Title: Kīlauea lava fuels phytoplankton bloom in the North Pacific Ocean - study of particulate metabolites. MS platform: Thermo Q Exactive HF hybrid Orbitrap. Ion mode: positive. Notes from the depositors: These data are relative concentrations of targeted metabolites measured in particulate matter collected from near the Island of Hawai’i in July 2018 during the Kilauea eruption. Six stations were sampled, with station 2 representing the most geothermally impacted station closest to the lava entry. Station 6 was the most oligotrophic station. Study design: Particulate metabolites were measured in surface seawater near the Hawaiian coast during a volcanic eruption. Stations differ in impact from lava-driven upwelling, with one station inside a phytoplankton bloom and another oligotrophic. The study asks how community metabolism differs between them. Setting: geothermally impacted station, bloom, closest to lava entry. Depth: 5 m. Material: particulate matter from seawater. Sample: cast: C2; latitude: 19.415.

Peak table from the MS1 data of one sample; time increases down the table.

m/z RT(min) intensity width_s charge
102.301 8.91 3.8e4 19 -
299.201 8.92 3.9e4 7 -
102.041 8.92 9.7e4 9 -
188.563 8.93 1.7e5 5 -
197.020 8.94 5.5e4 10 -
102.027 8.95 7.7e4 6 -
111.021 8.95 5.4e5 20 -
156.991 8.95 2.0e5 6 -
102.027 8.95 4.9e4 3 -
325.237 8.95 4.2e4 2 -
307.227 8.96 9.4e4 3 -
244.227 8.96 6.7e4 4 -
135.097 8.96 5.4e5 1 1
303.884 8.97 5.8e4 4 -
97.515 8.97 3.9e4 28 -
192.096 8.98 6.7e5 3 1
193.102 8.98 2.4e5 3 1
313.179 8.98 1.8e5 3 -
359.243 8.98 1.7e5 3 1
135.097 8.98 7.8e5 2 1
315.188 8.98 1.4e5 3 -
231.138 8.98 1.2e5 3 1
134.090 8.98 1.2e5 3 -
249.149 8.98 1.2e5 4 -
307.097 8.99 7.8e4 3 -
213.127 8.99 4.7e4 3 -
164.101 8.99 4.5e4 3 -
122.536 8.99 4.1e4 16 -
95.049 8.99 1.7e5 2 -
191.089 8.99 3.8e4 2 -
235.169 9.00 8.3e4 6 -
207.174 9.01 2.8e5 3 1
207.607 9.01 1.8e5 2 2
187.094 9.01 9.5e4 3 -
270.206 9.01 7.4e4 3 -
102.027 9.01 6.8e4 3 -
378.159 9.01 6.1e4 3 -
355.175 9.01 4.2e4 4 -
122.538 9.01 3.8e4 3 -
140.015 9.01 9.4e4 324 -
153.127 9.01 5.8e4 4 -
188.563 9.02 2.5e5 5 -
209.077 9.02 1.1e5 9 -
196.597 9.02 7.0e4 2 -
107.086 9.02 5.0e4 4 -
351.159 9.02 5.7e4 3 -
200.991 9.03 4.3e4 12 -
143.011 9.04 2.7e5 427 -
156.991 9.04 1.7e5 2 -
249.185 9.04 1.1e5 6 -
102.041 9.04 8.6e4 5 -
144.994 9.04 4.7e4 2 -
122.557 9.04 4.4e4 6 -
194.060 9.04 4.0e4 23 -
157.029 9.04 2.4e5 362 -
286.942 9.04 1.5e5 458 -
224.012 9.04 1.2e5 403 -
141.014 9.04 9.2e4 324 -
291.123 9.04 6.5e4 2 -
197.020 9.04 5.9e4 7 -
317.940 9.04 5.7e4 18 -
183.989 9.04 3.9e4 7 -
275.450 9.05 8.8e4 4 -
273.105 9.05 8.6e4 4 -
141.983 9.05 5.2e4 2 -
111.538 9.05 7.7e4 5 -
117.028 9.05 5.2e4 4 -
95.050 9.06 2.2e5 5 -
222.610 9.06 9.0e4 4 -
169.009 9.06 6.6e4 88 -
185.023 9.06 2.5e5 510 -
102.092 9.06 8.0e4 12 -
256.263 9.06 7.9e4 4 -
143.562 9.06 4.6e4 5 -
199.054 9.06 4.5e4 5 -
274.035 9.06 4.4e4 3 -
111.541 9.07 4.8e5 14 -
221.077 9.07 8.4e4 10 -
296.256 9.07 5.1e4 4 -
196.550 9.07 4.2e4 29 -
150.996 9.07 4.1e4 21 -
267.196 9.08 1.4e5 11 -
323.222 9.08 7.1e4 3 -
299.200 9.08 6.1e4 3 -
200.991 9.08 4.2e4 5 -
186.222 9.08 1.1e5 5 -
102.027 9.08 8.2e4 3 -
122.537 9.08 4.1e4 3 -
179.014 9.08 3.9e4 116 -
209.043 9.09 2.4e5 437 -
197.020 9.09 5.7e4 3 -
319.154 9.09 5.1e4 3 -
678.211 9.09 4.8e4 4 -
111.522 9.10 5.6e4 7 -
218.157 9.10 3.9e4 81 -
122.557 9.11 4.1e4 12 -
114.017 9.11 3.8e4 4 -
222.612 9.11 6.8e4 4 -
265.180 9.11 4.1e4 5 -
293.211 9.11 3.8e4 7 -
